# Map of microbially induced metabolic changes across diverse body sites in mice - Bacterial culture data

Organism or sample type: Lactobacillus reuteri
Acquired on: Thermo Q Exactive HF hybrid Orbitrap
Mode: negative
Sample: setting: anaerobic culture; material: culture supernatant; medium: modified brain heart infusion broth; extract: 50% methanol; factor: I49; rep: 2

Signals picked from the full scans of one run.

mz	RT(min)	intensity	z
360.176	8.18	4.5e4	-
267.097	8.18	3.0e4	-
348.122	8.18	2.6e4	-
72.009	8.18	1.5e4	-
216.048	8.19	6.4e4	-
388.171	8.19	6.0e4	-
144.027	8.19	2.7e4	-
84.009	8.19	2.2e4	-
421.181	8.19	2.0e4	-
545.234	8.19	1.9e4	-
240.009	8.19	1.6e4	-
187.996	8.19	1.5e4	-
327.166	8.19	1.5e4	-
349.150	8.19	1.2e4	-
95.025	8.19	1.2e4	-
161.993	8.19	1.2e4	-
338.134	8.19	1.1e4	-
114.019	8.20	6.6e4	-
230.114	8.20	6.0e4	-
102.956	8.20	4.4e4	-
187.072	8.20	3.7e4	-
575.336	8.20	2.9e4	-
359.192	8.20	2.1e4	-
470.260	8.20	1.7e4	-
445.228	8.20	1.5e4	-
248.904	8.20	1.3e4	-
366.213	8.20	1.2e4	-
256.129	8.22	8.8e4	-
355.197	8.22	8.6e4	1
196.072	8.22	7.8e4	-
560.237	8.22	6.8e4	1
375.187	8.22	3.6e4	1
182.056	8.22	2.3e4	-
435.187	8.22	1.9e4	-
213.048	8.22	1.7e4	-
343.124	8.22	1.6e4	-
273.108	8.22	1.5e4	-
452.250	8.22	1.3e4	-
372.137	8.22	1.2e4	-
203.103	8.23	1.1e5	1
374.155	8.23	6.1e4	1
704.306	8.23	3.0e4	1
594.250	8.23	2.9e4	1
379.171	8.23	2.5e4	1
494.221	8.23	1.7e4	-
337.150	8.23	1.4e4	-
457.228	8.23	1.3e4	-
366.129	8.23	1.2e4	-
128.878	8.24	8.6e4	-
172.867	8.24	7.8e4	-
180.899	8.24	7.1e4	-
387.113	8.24	6.0e4	1
308.124	8.24	5.8e4	-
102.948	8.24	5.7e4	-
412.218	8.24	5.4e4	1
187.941	8.24	4.5e4	-
136.909	8.24	4.0e4	-
258.915	8.24	3.5e4	-
158.846	8.24	2.8e4	-
188.932	8.24	2.2e4	-
248.959	8.24	2.0e4	-
299.918	8.24	1.9e4	-
326.902	8.24	1.7e4	-
112.963	8.24	1.6e4	-
362.874	8.24	1.5e4	-
486.255	8.24	1.4e4	-
241.118	8.24	1.4e4	-
642.321	8.24	1.4e4	-
336.857	8.24	1.4e4	-
251.077	8.24	1.3e4	-
317.019	8.24	1.3e4	-
390.868	8.24	1.3e4	-
209.066	8.24	1.1e4	-
388.171	8.26	3.2e4	-
502.773	8.26	2.2e4	2
498.255	8.26	1.5e4	-
740.321	8.26	1.4e4	-
415.218	8.26	1.1e4	-
302.134	8.27	9.1e4	1
318.166	8.27	6.8e4	-
257.074	8.27	1.6e4	-
420.197	8.27	1.5e4	-
372.187	8.27	1.3e4	-
178.071	8.27	1.2e4	-
419.213	8.27	1.1e4	-
323.027	8.28	1.1e5	1
332.145	8.28	7.1e4	1
244.129	8.28	6.4e4	-
331.161	8.28	5.4e4	1
230.114	8.28	4.8e4	-
484.239	8.28	3.8e4	1
171.077	8.28	3.8e4	-
477.281	8.28	3.7e4	1
167.996	8.28	1.6e4	-
510.216	8.28	1.6e4	-
224.077	8.28	1.6e4	-
347.164	8.28	1.5e4	-
358.172	8.28	1.3e4	-
663.299	8.28	1.2e4	-
187.108	8.29	4.3e4	-
569.292	8.29	4.1e4	-
511.265	8.29	2.7e4	-
263.069	8.29	2.1e4	-
573.265	8.29	1.5e4	-
559.271	8.31	9.4e4	-
406.181	8.31	2.1e4	-
258.915	8.31	2.0e4	-
344.039	8.32	9.9e4	-
301.150	8.32	5.9e4	-
514.250	8.32	4.7e4	-
147.042	8.32	2.4e4	-
165.019	8.32	2.2e4	-
309.108	8.32	1.9e4	-
417.197	8.32	1.5e4	-
187.006	8.32	1.3e4	-
405.205	8.32	1.1e4	-
290.134	8.33	1.0e5	-
685.316	8.33	9.2e4	2
543.276	8.33	8.6e4	-
373.171	8.33	5.2e4	1
236.014	8.33	3.8e4	-
560.255	8.33	3.7e4	-
188.103	8.33	3.2e4	-
315.080	8.33	3.1e4	-
245.970	8.33	2.7e4	-
371.192	8.33	2.3e4	-
405.197	8.33	1.9e4	-
445.192	8.33	1.8e4	-
458.224	8.33	1.6e4	-
361.171	8.33	1.5e4	-
500.234	8.33	1.4e4	-
495.237	8.33	1.3e4	-
129.019	8.33	1.2e4	-
433.191	8.33	1.2e4	-
475.202	8.34	8.0e4	-
360.140	8.34	4.8e4	-
380.229	8.34	3.4e4	1
502.213	8.34	3.2e4	1
716.344	8.34	2.8e4	-
489.200	8.34	2.3e4	-
202.082	8.34	1.9e4	-
201.087	8.36	1.0e5	-
604.245	8.36	6.1e4	-
428.213	8.36	6.0e4	-
287.135	8.36	3.7e4	-
304.150	8.36	3.7e4	-
173.092	8.36	3.6e4	-
431.176	8.36	3.1e4	-
213.048	8.36	3.1e4	-
229.082	8.36	2.1e4	-
413.164	8.36	1.8e4	-
336.130	8.36	1.6e4	-
457.192	8.36	1.4e4	-
444.208	8.36	1.2e4	-
272.124	8.36	1.1e4	-
546.732	8.37	9.2e4	-
628.308	8.37	3.4e4	1
306.093	8.37	3.0e4	1
84.990	8.37	1.7e4	-
561.258	8.37	1.1e4	-
304.033	8.38	1.1e5	-
613.264	8.38	3.8e4	-
573.250	8.38	3.1e4	-
547.224	8.38	2.1e4	-
355.172	8.38	1.4e4	-
243.059	8.39	7.8e4	-
267.145	8.39	4.1e4	-
618.260	8.39	3.1e4	-
188.103	8.39	2.1e4	-
463.266	8.39	1.9e4	-
129.936	8.41	4.4e4	-
232.093	8.41	3.6e4	-
566.748	8.41	3.5e4	2
371.265	8.41	3.5e4	1
157.011	8.41	3.0e4	-
145.098	8.41	2.5e4	-
288.119	8.41	2.4e4	-
290.134	8.41	2.4e4	-
175.957	8.41	1.8e4	-
291.942	8.41	1.2e4	-
201.957	8.42	9.0e4	-
586.282	8.42	5.8e4	1
461.187	8.42	5.2e4	1
660.309	8.42	4.7e4	1
346.054	8.42	4.1e4	-
327.166	8.42	3.5e4	-
456.208	8.42	2.0e4	-
100.914	8.42	1.4e4	-
429.197	8.42	1.2e4	-
276.119	8.43	3.5e4	-
630.305	8.43	3.1e4	-
318.129	8.43	2.7e4	-
171.006	8.43	2.3e4	-
366.213	8.44	1.0e5	1
550.213	8.44	9.6e4	1
746.353	8.44	8.0e4	1
332.145	8.44	6.0e4	-
301.129	8.44	3.0e4	-
676.303	8.44	2.0e4	-
358.172	8.44	1.2e4	-
203.066	8.46	8.7e4	1
210.087	8.46	8.5e4	-
403.182	8.46	6.8e4	1
385.255	8.46	2.1e4	-
419.177	8.46	1.3e4	-
393.151	8.47	1.0e5	-
246.108	8.47	8.7e4	1
357.249	8.47	7.6e4	1
260.088	8.47	6.3e4	-
464.122	8.47	5.6e4	-
432.184	8.47	3.6e4	-
435.234	8.47	3.1e4	-
722.298	8.47	3.0e4	-
373.171	8.47	2.8e4	-
172.946	8.47	2.6e4	-
488.198	8.47	2.3e4	1
306.129	8.47	1.5e4	-
414.270	8.47	1.4e4	-
454.302	8.47	1.2e4	-
161.056	8.48	1.1e5	-
487.214	8.48	6.8e4	-
346.124	8.48	4.5e4	-
385.171	8.48	3.9e4	-
460.203	8.48	3.4e4	-
433.192	8.48	3.0e4	-
367.070	8.48	2.1e4	-
526.250	8.48	2.0e4	-
465.245	8.48	1.8e4	-
421.219	8.48	1.2e4	-
414.198	8.49	5.5e4	-
547.224	8.49	5.3e4	2
117.928	8.49	5.2e4	-
253.129	8.49	3.0e4	-
544.224	8.49	1.6e4	-
355.234	8.49	1.3e4	-
219.061	8.51	1.1e5	-
292.165	8.51	1.0e5	-
338.182	8.51	1.0e5	1
373.208	8.51	9.4e4	1
191.067	8.51	7.9e4	-
311.036	8.51	6.8e4	1
324.166	8.51	6.7e4	-
368.192	8.51	5.3e4	-
352.197	8.51	4.8e4	-
286.187	8.51	4.4e4	-
262.103	8.51	2.9e4	-
185.056	8.51	2.7e4	-
343.208	8.51	2.1e4	-
273.119	8.51	2.1e4	-
188.949	8.51	1.9e4	-
357.176	8.51	1.9e4	-
451.229	8.51	1.8e4	-
587.266	8.51	1.8e4	1
543.240	8.51	1.6e4	-
691.232	8.51	1.3e4	-
357.224	8.51	1.2e4	-
447.171	8.51	1.1e4	-
88.040	8.52	1.0e5	-
259.104	8.52	5.7e4	-
329.218	8.52	4.2e4	1
202.082	8.52	4.1e4	-
188.067	8.52	2.8e4	-
341.145	8.52	2.3e4	-
594.251	8.52	2.2e4	1
200.017	8.52	1.8e4	-
304.114	8.52	1.8e4	-
115.003	8.52	1.5e4	-
329.145	8.52	1.3e4	-
201.124	8.52	1.2e4	-
396.187	8.53	5.3e4	-
343.233	8.53	4.4e4	-
132.867	8.53	3.9e4	-
433.156	8.53	3.3e4	-
218.077	8.53	3.2e4	-
285.101	8.53	2.2e4	-
292.114	8.53	2.2e4	-
358.106	8.53	2.0e4	-
134.864	8.53	1.9e4	-
429.197	8.53	1.8e4	-
257.124	8.54	5.2e4	-
559.235	8.54	5.1e4	1
404.129	8.54	1.8e4	-
453.208	8.54	1.6e4	-
260.088	8.56	9.9e4	-
290.098	8.56	4.1e4	-
78.959	8.56	3.4e4	-
543.687	8.56	2.7e4	-
238.993	8.56	2.6e4	-
452.286	8.56	1.6e4	-
575.230	8.57	9.5e4	-
147.029	8.57	4.6e4	-
222.049	8.57	4.4e4	-
253.986	8.57	4.0e4	-
310.151	8.57	3.5e4	-
359.228	8.57	3.5e4	1
171.910	8.57	3.3e4	-
420.233	8.57	3.0e4	1
215.066	8.57	2.9e4	-
308.160	8.57	2.7e4	-
155.059	8.57	2.6e4	-
415.229	8.57	2.0e4	1
93.045	8.57	1.9e4	-
431.180	8.57	1.8e4	-
236.022	8.57	1.6e4	-
381.187	8.57	1.5e4	-
542.724	8.57	1.1e4	-
673.266	8.58	1.0e5	1
136.891	8.58	5.5e4	-
423.161	8.58	4.6e4	2
688.350	8.58	3.1e4	-
333.140	8.58	3.1e4	-
698.309	8.58	1.4e4	-
146.923	8.60	5.0e4	-
173.104	8.60	3.7e4	-
119.924	8.60	1.8e4	-
382.172	8.60	1.8e4	-
289.114	8.60	1.5e4	-
711.402	8.60	1.4e4	-
430.229	8.60	1.3e4	-
644.306	8.61	9.0e4	-
374.130	8.61	5.6e4	-
344.090	8.61	3.7e4	-
243.061	8.61	2.9e4	-
502.250	8.61	2.2e4	-
444.244	8.61	1.4e4	-
425.214	8.61	1.4e4	-
358.208	8.61	1.3e4	-
297.021	8.61	1.2e4	-
347.119	8.61	1.1e4	-
315.202	8.62	1.0e5	-
301.187	8.62	8.9e4	1
333.058	8.62	6.9e4	-
332.030	8.62	5.9e4	-
359.192	8.62	5.2e4	-
201.033	8.62	5.0e4	-
386.239	8.62	4.7e4	-
372.224	8.62	4.0e4	-
258.181	8.62	3.9e4	-
228.020	8.62	2.8e4	-
335.156	8.62	2.8e4	-
444.172	8.62	1.8e4	-
416.250	8.62	1.8e4	-
341.218	8.62	1.6e4	-
267.010	8.62	1.5e4	-
412.255	8.62	1.3e4	-
301.041	8.62	1.3e4	-
300.041	8.63	1.1e5	1
406.218	8.63	7.6e4	-
161.045	8.63	7.2e4	-
137.035	8.63	6.2e4	1
462.182	8.63	4.8e4	-
317.145	8.63	4.5e4	-
306.093	8.63	4.3e4	-
203.928	8.63	3.5e4	-
310.151	8.63	3.4e4	-
207.050	8.63	3.2e4	-
389.130	8.63	3.2e4	-
404.141	8.63	3.0e4	-
104.035	8.63	3.0e4	-
114.949	8.63	2.6e4	-
168.066	8.63	2.4e4	-
181.071	8.63	2.4e4	-
147.066	8.63	2.3e4	-
402.234	8.63	2.2e4	-
217.118	8.63	2.1e4	-
340.161	8.63	2.0e4	-
291.027	8.63	1.5e4	-
361.135	8.63	1.4e4	-
473.271	8.63	1.3e4	-
286.025	8.65	8.6e4	-
373.208	8.65	7.5e4	1
322.043	8.65	6.5e4	-
313.187	8.65	3.1e4	1
224.067	8.65	3.0e4	-
326.146	8.65	2.8e4	-
532.235	8.65	2.4e4	-
171.040	8.65	2.3e4	-
317.109	8.65	1.3e4	-
115.020	8.65	1.2e4	-
244.140	8.66	7.7e4	-
201.051	8.66	1.6e4	-
169.952	8.66	1.2e4	-
211.083	8.67	8.0e4	-
283.104	8.67	4.2e4	-
172.946	8.67	2.6e4	-
300.048	8.67	2.4e4	-
443.630	8.67	2.2e4	2
318.129	8.67	2.0e4	-
446.260	8.67	1.4e4	-
312.130	8.67	1.4e4	-
229.951	8.67	1.4e4	-
247.056	8.67	1.3e4	-
287.171	8.67	1.2e4	-
219.061	8.67	1.2e4	-
515.281	8.67	1.2e4	-
362.049	8.68	8.6e4	1
117.919	8.68	6.6e4	-
260.135	8.68	6.1e4	-
469.276	8.68	5.7e4	1
259.021	8.68	5.2e4	-
